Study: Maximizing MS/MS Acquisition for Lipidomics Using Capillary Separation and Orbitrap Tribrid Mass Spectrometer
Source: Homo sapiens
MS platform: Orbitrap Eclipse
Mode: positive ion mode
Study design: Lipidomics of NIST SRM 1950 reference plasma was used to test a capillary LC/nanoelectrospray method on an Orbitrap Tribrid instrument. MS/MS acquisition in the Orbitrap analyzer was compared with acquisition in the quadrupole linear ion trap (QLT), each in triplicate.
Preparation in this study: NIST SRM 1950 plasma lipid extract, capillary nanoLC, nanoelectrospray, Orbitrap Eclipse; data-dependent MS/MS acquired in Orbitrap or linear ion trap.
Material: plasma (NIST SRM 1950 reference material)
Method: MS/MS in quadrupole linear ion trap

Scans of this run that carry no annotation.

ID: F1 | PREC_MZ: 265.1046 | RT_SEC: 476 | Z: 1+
57.063   9.2
73.023   4.9
80.983   100.0
82.972   9.1
84.120   8.5
85.023   4.1
90.914   6.6
95.116   5.1
98.980   18.0
102.046   15.7
116.985   6.0
123.084   9.7
129.018   13.2
134.973   13.1
137.089   4.0
138.950   5.2
144.935   24.3
148.970   5.8
158.933   15.3
177.022   5.4
184.093   6.2
196.924   5.3
201.955   6.1
204.986   7.7
207.100   6.2
222.080   4.9
222.978   10.4
$$$$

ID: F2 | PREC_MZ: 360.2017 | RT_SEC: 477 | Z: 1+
61.942   8.5
72.877   7.5
80.979   13.6
84.023   9.4
99.036   14.9
102.002   100.0
115.123   4.8
123.119   29.4
129.136   5.4
142.000   6.5
146.108   4.0
158.960   34.1
163.011   15.1
176.064   25.2
183.961   5.8
216.122   42.6
220.090   7.6
260.096   22.3
$$$$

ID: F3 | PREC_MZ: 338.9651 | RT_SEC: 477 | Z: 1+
64.933   7.5
80.930   42.1
82.986   26.7
91.023   38.1
104.925   35.8
123.132   6.0
135.005   100.0
142.948   7.9
144.915   29.1
158.897   19.6
162.946   4.3
173.003   29.1
185.047   7.8
203.008   85.6
209.039   4.5
213.051   6.2
219.064   6.3
220.839   13.9
221.160   8.6
222.849   15.2
224.766   4.4
242.807   20.6
245.006   9.1
270.919   40.7
278.968   8.9
280.958   5.8
293.140   4.4
321.000   4.8
$$$$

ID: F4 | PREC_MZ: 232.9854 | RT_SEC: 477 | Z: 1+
55.010   9.7
58.915   14.7
63.000   12.0
79.021   14.1
80.921   24.6
84.878   9.3
90.951   10.2
94.996   14.0
96.937   100.0
105.043   77.5
107.044   15.1
111.074   8.6
117.090   9.6
121.022   9.2
133.054   15.7
134.939   11.3
144.964   12.6
147.004   9.3
152.950   36.1
158.947   16.7
162.921   10.6
173.040   16.6
175.067   22.8
187.070   34.2
189.096   13.2
190.972   13.4
205.142   18.5
215.052   41.5
$$$$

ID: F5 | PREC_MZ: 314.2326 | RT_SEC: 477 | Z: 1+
54.926   45.9
56.990   8.5
58.032   4.3
60.064   4.7
81.093   27.4
83.019   7.7
84.012   5.1
85.041   36.5
86.096   6.3
91.035   100.0
92.091   62.0
99.119   7.4
100.095   9.4
102.097   4.2
123.096   10.8
126.062   4.3
135.124   4.7
143.075   4.0
144.019   4.4
149.034   43.0
149.961   33.4
153.108   4.3
202.035   4.9
216.019   13.0
225.099   62.3
226.044   10.1
255.149   5.1
$$$$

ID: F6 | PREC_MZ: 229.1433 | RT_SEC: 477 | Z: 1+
54.921   23.6
56.996   11.4
69.067   33.3
70.066   11.5
70.994   6.7
81.021   18.4
83.059   10.5
85.061   9.7
88.058   19.0
88.992   6.5
91.019   26.5
92.917   8.1
95.083   8.1
100.069   100.0
104.962   10.9
108.028   17.9
109.074   11.5
111.037   10.5
114.137   14.8
115.018   14.8
130.985   6.8
142.185   8.7
151.008   10.9
161.030   9.7
169.118   8.6
172.952   7.7
183.068   7.0
211.039   7.9
$$$$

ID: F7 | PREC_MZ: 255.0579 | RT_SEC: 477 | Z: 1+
57.005   7.1
68.958   6.7
80.875   100.0
83.019   7.2
85.026   6.0
95.031   4.3
99.041   6.1
114.010   4.1
123.105   10.9
129.002   4.8
135.074   9.1
138.979   6.9
159.014   5.1
$$$$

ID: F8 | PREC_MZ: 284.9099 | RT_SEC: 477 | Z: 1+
80.978   100.0
84.082   5.2
90.966   29.5
123.079   4.3
149.006   11.3
158.936   4.9
269.114   5.0
$$$$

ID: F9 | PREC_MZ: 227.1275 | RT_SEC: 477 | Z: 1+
54.964   18.3
83.082   8.9
91.022   100.0
$$$$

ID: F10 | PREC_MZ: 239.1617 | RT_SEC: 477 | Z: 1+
57.035   15.5
62.886   7.5
64.916   9.9
66.911   7.0
80.918   10.3
88.967   35.8
90.991   63.7
95.023   17.0
104.963   12.5
107.057   6.0
108.927   10.6
111.043   9.0
119.005   6.9
121.092   12.1
123.085   16.8
133.012   12.9
149.046   7.0
150.940   9.0
154.914   9.2
163.078   6.8
164.987   9.4
169.118   7.4
182.992   6.8
193.138   7.0
196.907   8.9
203.141   5.9
210.938   6.1
221.089   100.0
$$$$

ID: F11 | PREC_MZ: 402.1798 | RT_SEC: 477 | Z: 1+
73.018   20.4
80.961   82.5
82.940   21.3
91.000   36.0
99.013   76.6
100.044   32.5
123.092   28.9
148.959   33.3
166.967   27.2
196.807   20.2
197.118   18.8
208.947   30.6
217.034   32.9
221.034   37.8
222.061   48.0
225.042   100.0
226.056   98.8
226.978   28.1
239.114   47.0
240.060   87.5
255.115   31.8
266.974   33.2
287.099   19.0
295.146   32.3
296.057   84.7
300.019   40.0
334.985   26.0
343.055   23.2
$$$$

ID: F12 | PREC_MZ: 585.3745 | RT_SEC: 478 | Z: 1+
83.984   5.4
102.047   76.7
123.105   53.9
140.147   8.2
158.959   10.4
166.168   13.2
169.184   7.6
176.137   6.7
184.186   46.2
202.122   70.7
216.086   100.0
242.171   7.8
255.189   6.5
284.218   75.1
285.227   10.8
298.170   7.3
302.296   24.7
324.187   14.7
328.176   8.6
331.118   6.6
341.125   5.9
371.170   83.9
385.351   40.9
397.219   7.6
402.156   13.8
467.255   9.9
485.317   33.7
538.404   6.6
$$$$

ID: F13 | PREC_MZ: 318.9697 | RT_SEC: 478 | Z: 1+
80.995   90.9
82.926   19.5
91.127   11.2
98.991   13.2
120.998   83.5
133.026   4.4
134.997   90.7
138.996   13.0
142.862   9.7
144.946   10.9
183.044   8.3
190.999   21.0
198.833   8.7
203.060   100.0
225.058   50.2
241.053   4.7
251.110   7.2
259.084   7.6
260.978   11.5
300.851   4.2
301.334   4.6
$$$$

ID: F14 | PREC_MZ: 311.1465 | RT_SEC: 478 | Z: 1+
56.996   4.1
64.956   5.7
72.928   21.7
80.891   4.5
91.029   18.3
123.093   6.2
135.028   21.7
175.040   19.6
184.960   4.2
221.001   75.8
225.035   42.0
227.007   6.8
231.061   16.0
239.043   100.0
242.954   14.7
252.996   10.3
$$$$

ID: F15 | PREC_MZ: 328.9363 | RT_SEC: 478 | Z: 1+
64.900   7.2
80.880   64.6
82.890   18.9
90.938   7.8
99.023   68.0
102.030   7.3
105.000   11.7
123.086   19.9
124.067   6.3
135.011   100.0
137.044   6.1
142.982   13.8
144.999   15.4
162.938   16.0
183.016   6.2
197.006   13.7
202.114   12.8
203.071   69.3
212.927   7.4
220.983   12.9
222.011   6.4
229.079   7.2
240.013   11.4
242.957   15.1
255.036   13.2
268.754   7.7
270.749   27.0
271.154   24.4
$$$$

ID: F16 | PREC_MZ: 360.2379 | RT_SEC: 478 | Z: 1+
61.956   4.9
72.973   9.1
80.879   11.2
82.909   4.4
84.061   7.1
87.988   6.9
98.947   23.2
99.916   5.3
101.021   6.4
102.088   100.0
115.032   5.2
123.102   30.8
142.083   17.3
146.151   6.6
159.006   46.9
161.972   4.4
163.046   8.7
163.914   11.5
176.131   26.2
184.150   4.4
216.133   40.4
218.955   4.7
220.112   6.2
242.174   4.6
260.092   28.6
341.951   4.3
$$$$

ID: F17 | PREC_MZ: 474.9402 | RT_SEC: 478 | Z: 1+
80.932   28.9
82.904   21.4
91.037   24.6
104.998   10.5
123.077   10.6
134.988   100.0
144.984   14.6
158.849   19.8
164.947   9.5
202.987   18.8
216.783   9.5
217.138   11.1
218.970   9.8
220.917   17.3
222.980   14.3
226.885   25.7
241.109   11.0
270.922   68.0
280.934   23.7
288.926   32.5
298.814   12.9
300.998   29.4
339.085   19.2
356.787   16.2
360.738   19.1
407.124   11.1
415.032   15.9
417.002   13.0
$$$$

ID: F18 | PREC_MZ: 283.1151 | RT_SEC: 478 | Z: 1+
54.954   10.3
88.042   39.5
142.076   100.0
$$$$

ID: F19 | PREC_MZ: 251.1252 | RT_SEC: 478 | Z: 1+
56.951   12.0
58.964   100.0
64.939   4.1
80.964   16.0
83.006   4.3
89.029   4.1
95.047   8.8
99.038   20.4
105.051   4.6
116.943   5.0
120.039   8.5
121.056   4.6
134.961   34.6
148.999   22.5
153.006   8.3
163.032   4.6
164.991   4.2
191.026   21.4
193.076   6.5
233.093   11.2
$$$$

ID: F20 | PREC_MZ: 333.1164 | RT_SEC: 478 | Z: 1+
80.923   100.0
82.985   4.9
90.936   13.1
96.911   4.1
98.983   5.7
123.121   12.0
128.878   4.7
134.957   20.7
143.086   14.9
144.985   7.1
149.011   6.9
159.018   8.0
166.947   7.7
188.992   7.2
196.817   4.9
197.133   6.1
202.048   12.6
206.840   5.1
214.966   5.6
216.163   14.3
217.034   13.0
265.007   9.2
272.946   9.1
274.884   9.6
286.951   6.3
315.184   6.6
$$$$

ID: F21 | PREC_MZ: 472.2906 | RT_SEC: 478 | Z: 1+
81.039   3.8
101.021   3.4
102.050   34.3
103.079   5.7
123.160   20.3
124.060   7.0
128.930   3.9
132.934   3.1
142.978   3.3
158.985   3.0
162.094   4.7
175.056   3.2
176.043   3.2
184.076   4.6
202.082   4.1
210.057   7.2
216.167   52.5
218.161   2.9
228.049   5.4
234.209   4.0
246.175   3.7
258.167   47.6
324.234   4.4
346.200   4.9
371.072   3.4
372.163   11.2
425.162   4.0
472.287   100.0
$$$$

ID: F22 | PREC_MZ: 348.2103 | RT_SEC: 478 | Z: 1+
64.889   9.2
80.928   17.4
90.900   9.3
105.122   8.5
123.107   7.6
144.962   26.3
147.070   33.7
148.925   8.0
158.912   8.7
163.001   7.9
168.903   7.8
174.969   9.7
184.137   99.5
185.155   100.0
212.994   19.2
220.943   11.4
228.857   6.9
230.974   23.2
233.037   9.2
270.916   8.8
280.929   12.0
289.008   18.8
290.754   10.8
291.132   11.2
303.143   8.3
307.059   8.2
312.997   7.2
331.235   7.7
$$$$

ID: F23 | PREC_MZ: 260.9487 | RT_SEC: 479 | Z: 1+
80.948   100.0
82.924   15.2
105.033   4.3
135.024   81.1
144.981   4.2
176.994   5.8
203.077   10.3
242.998   9.1
$$$$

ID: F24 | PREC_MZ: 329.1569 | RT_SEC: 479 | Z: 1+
80.922   53.7
82.983   13.0
90.992   11.6
95.069   9.8
98.987   82.0
102.128   7.3
104.982   13.5
123.023   31.3
135.017   100.0
137.016   13.6
144.936   13.6
149.027   10.2
162.946   22.3
181.062   11.3
182.974   18.8
188.936   8.9
197.082   17.7
202.107   7.8
202.968   97.7
220.917   17.3
222.135   10.5
229.152   9.1
239.095   12.4
240.021   18.8
242.955   11.4
255.066   42.6
269.062   13.2
270.973   52.1
$$$$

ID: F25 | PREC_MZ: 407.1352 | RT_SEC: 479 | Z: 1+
80.869   14.2
82.945   8.5
90.989   8.3
102.056   4.8
104.937   6.6
123.049   3.6
134.958   50.4
143.053   3.7
144.978   5.9
175.028   3.9
203.022   20.9
212.937   4.4
220.945   6.7
227.035   5.2
231.035   8.3
232.975   5.1
240.907   3.4
243.045   4.2
270.923   22.8
289.050   10.4
291.088   4.0
293.108   5.3
307.000   6.5
339.039   14.7
347.107   5.5
348.915   8.9
361.076   7.0
407.141   100.0
$$$$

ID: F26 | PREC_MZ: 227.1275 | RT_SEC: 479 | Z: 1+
54.892   97.5
55.996   39.0
56.986   17.9
59.981   20.6
66.979   11.7
68.967   17.2
72.885   21.7
73.998   12.2
80.973   10.1
84.114   58.6
84.983   23.1
86.976   17.3
88.096   16.4
90.968   100.0
91.991   51.1
95.103   18.6
99.098   19.4
104.938   11.6
109.127   16.2
110.041   15.0
123.122   14.9
128.014   10.7
145.138   23.5
159.884   10.4
200.045   34.6
209.892   10.9
210.197   13.6
217.988   14.1
$$$$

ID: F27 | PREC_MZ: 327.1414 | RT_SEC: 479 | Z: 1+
64.929   9.3
80.874   24.0
82.919   10.9
91.076   4.2
95.002   5.2
98.940   49.6
121.060   4.9
122.969   13.3
141.039   4.3
142.973   6.8
149.037   4.7
153.092   7.7
164.926   4.5
174.988   11.8
188.942   7.3
191.083   50.0
197.093   4.9
208.928   5.7
229.165   4.4
230.973   8.1
233.046   12.2
250.922   7.5
258.987   5.9
266.992   7.8
268.949   14.4
280.919   4.0
308.994   4.3
327.141   100.0
$$$$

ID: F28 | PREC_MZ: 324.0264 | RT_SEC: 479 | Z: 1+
57.026   6.4
57.896   8.1
58.935   9.0
81.003   43.7
84.071   15.7
94.877   8.9
97.130   6.5
101.094   6.7
102.008   29.8
119.990   27.8
123.074   32.1
125.898   6.6
128.108   6.0
145.003   46.7
149.977   16.3
162.016   11.3
164.021   100.0
175.974   6.7
182.987   9.9
184.037   12.5
202.137   51.3
227.891   7.8
240.109   7.3
255.879   15.2
259.906   10.7
263.857   6.4
264.201   7.9
306.036   13.2
$$$$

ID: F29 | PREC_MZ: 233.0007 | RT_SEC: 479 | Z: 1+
56.938   40.5
58.977   21.7
62.908   19.3
80.909   29.8
82.898   33.4
84.977   12.3
89.054   17.6
91.022   21.2
95.094   16.4
96.966   100.0
99.076   14.8
105.078   72.2
106.935   11.8
119.092   14.0
131.086   13.5
133.113   15.7
144.945   25.3
153.014   57.4
156.883   12.7
159.008   26.8
163.084   12.5
173.019   20.9
175.004   45.2
177.077   39.1
187.108   16.5
191.087   19.9
205.067   34.0
214.980   43.4
$$$$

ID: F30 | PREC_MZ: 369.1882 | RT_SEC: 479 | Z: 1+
73.056   5.4
91.008   10.2
96.854   4.2
104.982   8.1
149.031   92.3
167.026   79.2
175.035   5.6
225.034   7.4
230.927   4.8
232.970   9.7
240.887   4.3
281.053   19.8
282.924   6.4
299.020   100.0
300.736   5.5
301.221   6.5
311.082   5.0
327.093   18.1
$$$$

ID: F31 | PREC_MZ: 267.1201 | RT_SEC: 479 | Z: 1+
80.988   6.1
100.034   13.7
142.111   8.9
222.016   4.5
224.097   100.0
$$$$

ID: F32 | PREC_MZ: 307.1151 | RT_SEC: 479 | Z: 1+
56.950   8.6
64.948   11.2
80.890   24.6
82.912   17.5
90.957   60.4
99.037   22.0
121.038   41.4
123.076   12.3
134.969   10.4
145.007   11.0
163.114   12.3
163.994   18.6
165.010   19.2
166.045   19.2
168.985   16.0
170.954   68.6
186.939   10.5
188.890   14.0
191.073   69.8
212.963   22.1
229.042   11.7
239.071   16.5
246.787   12.3
247.146   14.9
248.981   100.0
256.989   10.6
261.147   14.1
289.097   18.2
$$$$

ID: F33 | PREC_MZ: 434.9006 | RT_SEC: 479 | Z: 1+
80.927   53.3
82.974   12.2
90.943   15.6
98.978   22.9
102.041   67.6
104.999   25.9
123.136   57.9
134.996   17.0
162.925   10.4
164.111   19.4
172.912   15.1
184.137   24.6
193.116   11.8
202.060   99.1
203.129   10.6
216.945   14.8
231.029   21.1
234.195   22.6
240.843   34.1
249.022   13.4
284.215   28.4
284.885   33.6
298.978   31.4
316.807   13.4
334.815   100.0
366.829   15.4
376.996   14.3
384.773   15.6
$$$$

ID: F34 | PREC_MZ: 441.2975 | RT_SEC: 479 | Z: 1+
57.976   6.6
80.961   18.2
84.106   6.8
99.084   100.0
123.104   22.6
134.949   5.5
140.126   24.8
158.941   5.6
184.145   11.0
191.015   4.2
202.046   8.4
202.980   5.0
216.068   6.4
267.013   4.3
284.791   4.9
300.006   6.9
300.898   4.5
302.118   7.8
305.056   5.2
315.107   9.2
340.928   6.8
341.268   8.2
352.084   32.3
367.159   4.9
373.001   6.3
380.993   5.3
383.235   5.6
423.128   4.4
$$$$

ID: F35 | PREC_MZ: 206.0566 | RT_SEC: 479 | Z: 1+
54.962   15.5
86.058   5.3
100.100   30.2
147.967   10.2
150.069   5.3
164.089   36.2
164.993   100.0
167.957   7.3
173.944   6.1
188.943   4.2
204.001   7.0
$$$$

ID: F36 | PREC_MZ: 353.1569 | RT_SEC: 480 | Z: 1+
80.917   93.0
91.044   100.0
148.929   8.2
158.864   39.0
216.924   22.9
295.129   5.2
$$$$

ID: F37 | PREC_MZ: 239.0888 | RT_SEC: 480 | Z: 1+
55.066   7.3
56.995   19.6
64.888   17.2
69.017   10.0
73.094   38.7
80.994   11.6
83.000   10.2
85.032   7.9
89.122   51.3
91.121   89.7
95.131   10.5
97.081   12.7
98.955   11.2
105.078   17.0
107.072   7.9
111.123   15.4
121.020   7.0
123.053   25.1
133.038   13.3
137.064   9.5
149.047   10.2
161.053   8.6
165.028   10.2
167.091   8.7
179.153   15.4
196.995   9.6
211.110   7.8
221.046   100.0
$$$$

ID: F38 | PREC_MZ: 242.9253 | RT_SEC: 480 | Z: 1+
43.945   8.4
56.987   17.5
57.949   4.4
62.007   13.8
67.015   5.0
81.018   23.3
83.070   7.3
84.091   12.0
85.088   14.8
102.129   100.0
103.064   11.7
116.030   8.5
123.083   38.0
128.082   5.2
143.047   38.8
144.992   16.6
168.956   4.1
184.920   6.1
193.133   17.2
202.111   29.1
$$$$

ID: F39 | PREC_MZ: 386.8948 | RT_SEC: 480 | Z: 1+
80.926   57.7
82.943   15.7
90.970   14.5
102.020   8.8
123.163   14.1
134.956   100.0
142.934   11.2
149.007   11.6
183.010   10.3
188.935   9.9
190.981   18.9
193.080   12.2
221.010   13.2
223.025   9.9
225.038   19.6
227.115   28.5
241.082   15.4
246.022   8.9
250.954   17.5
255.158   11.7
266.864   10.3
270.937   30.1
288.898   8.9
300.989   15.0
326.955   9.9
329.055   20.4
344.762   9.6
346.738   12.9
$$$$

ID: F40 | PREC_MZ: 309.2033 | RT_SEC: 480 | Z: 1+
56.972   13.7
58.983   100.0
80.998   15.4
83.031   6.8
84.065   6.1
91.002   31.0
99.048   4.9
102.115   7.0
105.020   76.2
111.073   4.8
117.069   7.3
121.029   6.5
123.057   29.6
134.939   43.2
145.074   4.5
159.014   9.9
165.073   5.3
172.963   26.0
191.043   29.8
202.097   12.5
212.981   4.5
221.019   7.5
222.965   7.8
240.968   22.6
245.127   6.3
249.054   29.6
251.033   8.4
291.141   11.8
$$$$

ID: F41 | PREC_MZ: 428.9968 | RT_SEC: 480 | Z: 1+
72.990   18.1
80.963   55.2
82.934   19.0
90.958   39.8
99.006   100.0
104.907   52.4
123.056   16.5
133.039   20.1
134.983   26.9
148.990   17.8
158.858   19.6
166.922   28.8
172.930   19.4
191.037   24.9
208.997   24.5
225.044   27.3
234.976   23.3
240.903   63.1
242.914   19.1
249.111   39.8
254.958   24.5
292.851   48.3
303.009   25.5
308.819   20.2
359.012   85.1
360.886   25.9
368.871   16.7
370.895   32.5
$$$$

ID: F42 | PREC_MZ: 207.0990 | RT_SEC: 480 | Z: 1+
44.921   9.5
56.973   4.2
80.872   100.0
91.033   6.3
105.082   4.1
123.031   4.2
133.135   5.1
146.990   8.4
148.980   7.2
161.033   5.4
162.978   7.3
164.028   21.8
165.007   10.6
165.993   39.9
189.055   8.0
$$$$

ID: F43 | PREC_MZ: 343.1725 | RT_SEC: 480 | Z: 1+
73.069   4.6
80.993   100.0
82.999   4.8
83.974   5.8
86.070   4.5
91.009   46.1
99.132   4.6
102.103   13.4
104.956   8.4
123.081   36.4
143.046   22.7
145.055   12.3
149.003   10.2
158.969   12.4
163.031   10.7
184.167   6.9
202.030   37.5
203.028   4.7
206.952   6.9
216.139   8.0
216.853   10.1
217.212   10.0
220.044   19.1
227.018   4.8
243.069   9.1
256.908   10.0
285.014   9.2
325.168   5.9
$$$$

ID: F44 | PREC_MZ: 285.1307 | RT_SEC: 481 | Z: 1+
80.943   100.0
84.091   5.3
88.016   4.1
90.975   32.6
99.006   5.9
123.077   5.6
142.050   4.8
143.067   4.5
144.109   5.1
148.938   11.4
158.935   5.0
269.003   5.4
$$$$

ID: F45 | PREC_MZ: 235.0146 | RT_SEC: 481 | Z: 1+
56.976   100.0
81.025   8.9
86.116   16.6
95.098   7.8
98.957   7.0
102.102   17.5
109.051   6.0
123.124   16.2
133.155   4.9
151.072   4.2
161.066   4.2
165.037   6.0
175.086   6.7
176.912   7.0
179.055   99.4
189.099   5.2
192.995   5.3
217.163   8.7
$$$$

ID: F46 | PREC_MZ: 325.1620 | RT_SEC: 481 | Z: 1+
57.018   28.6
69.078   15.6
80.965   100.0
82.941   58.6
85.113   15.6
90.933   24.1
97.073   18.0
109.044   25.0
120.971   22.1
123.031   29.3
135.046   22.9
140.938   19.6
145.053   18.2
148.956   26.4
158.884   18.5
165.082   23.9
175.050   19.1
180.996   18.5
183.035   21.1
185.163   17.7
188.980   60.6
192.961   24.2
199.028   21.0
204.878   26.9
207.003   45.3
257.029   32.0
265.221   28.2
266.929   79.0
$$$$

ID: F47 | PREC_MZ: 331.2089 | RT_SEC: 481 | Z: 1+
80.912   100.0
91.071   19.3
99.044   15.6
102.047   12.1
114.985   13.7
123.030   44.0
134.946   54.7
143.089   46.2
144.954   14.0
148.893   16.2
159.023   36.4
166.925   17.9
188.975   22.6
196.979   27.3
202.039   46.0
203.116   15.0
209.056   16.4
215.945   26.5
217.014   33.1
218.914   13.2
236.939   15.6
264.956   16.2
272.768   14.9
273.137   11.8
274.991   18.9
287.112   15.8
305.083   11.4
315.103   21.5
$$$$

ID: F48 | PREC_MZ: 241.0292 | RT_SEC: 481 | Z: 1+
54.968   11.7
56.921   18.6
60.921   5.3
67.011   4.9
68.994   14.4
70.926   4.8
73.056   7.4
81.089   7.1
83.083   14.4
85.082   6.9
91.031   26.3
97.007   9.9
100.070   19.4
105.002   100.0
109.046   6.0
121.077   12.4
123.111   9.6
142.069   10.1
147.054   6.2
165.080   5.2
177.088   4.8
180.940   8.0
183.010   6.5
185.108   6.9
197.014   7.3
198.866   5.0
199.232   5.8
223.045   25.3
$$$$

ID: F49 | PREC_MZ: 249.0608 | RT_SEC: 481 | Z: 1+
57.013   6.5
59.003   4.6
62.887   2.4
64.925   4.1
69.024   2.2
81.007   8.5
82.947   2.6
95.113   3.6
106.082   2.8
107.065   5.5
109.129   2.3
118.077   9.8
119.151   2.6
133.146   6.1
144.948   2.3
149.014   3.0
161.018   11.7
163.135   2.6
175.103   2.2
189.074   5.0
191.060   16.8
193.098   11.8
203.114   3.5
207.117   2.4
212.968   2.7
221.009   8.1
231.150   4.5
249.061   100.0
$$$$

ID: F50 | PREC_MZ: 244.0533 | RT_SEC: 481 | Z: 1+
55.016   67.5
57.030   19.9
69.095   21.1
72.981   16.4
80.967   16.6
83.068   78.6
84.050   8.7
84.899   70.4
87.079   35.9
102.122   34.2
103.011   21.0
104.140   43.9
107.993   13.0
112.066   11.4
114.997   9.3
123.122   22.7
124.099   8.6
130.045   7.8
143.139   9.8
144.144   100.0
160.023   29.5
164.036   38.3
170.060   14.9
176.064   10.0
188.023   11.4
202.168   8.0
216.033   17.2
226.103   29.2
$$$$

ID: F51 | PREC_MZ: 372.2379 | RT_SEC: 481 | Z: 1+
57.048   5.7
73.077   16.6
80.979   9.5
90.986   17.3
101.044   11.4
102.076   18.7
111.078   8.4
123.140   41.0
129.036   10.3
142.991   27.1
144.980   6.7
147.145   6.3
148.039   13.6
158.095   29.4
158.977   12.4
176.029   100.0
184.225   8.8
193.080   11.3
202.095   16.0
215.144   6.2
216.135   40.1
246.155   14.1
250.108   10.4
265.145   7.2
285.018   8.7
286.044   21.9
302.148   8.2
356.031   11.1
$$$$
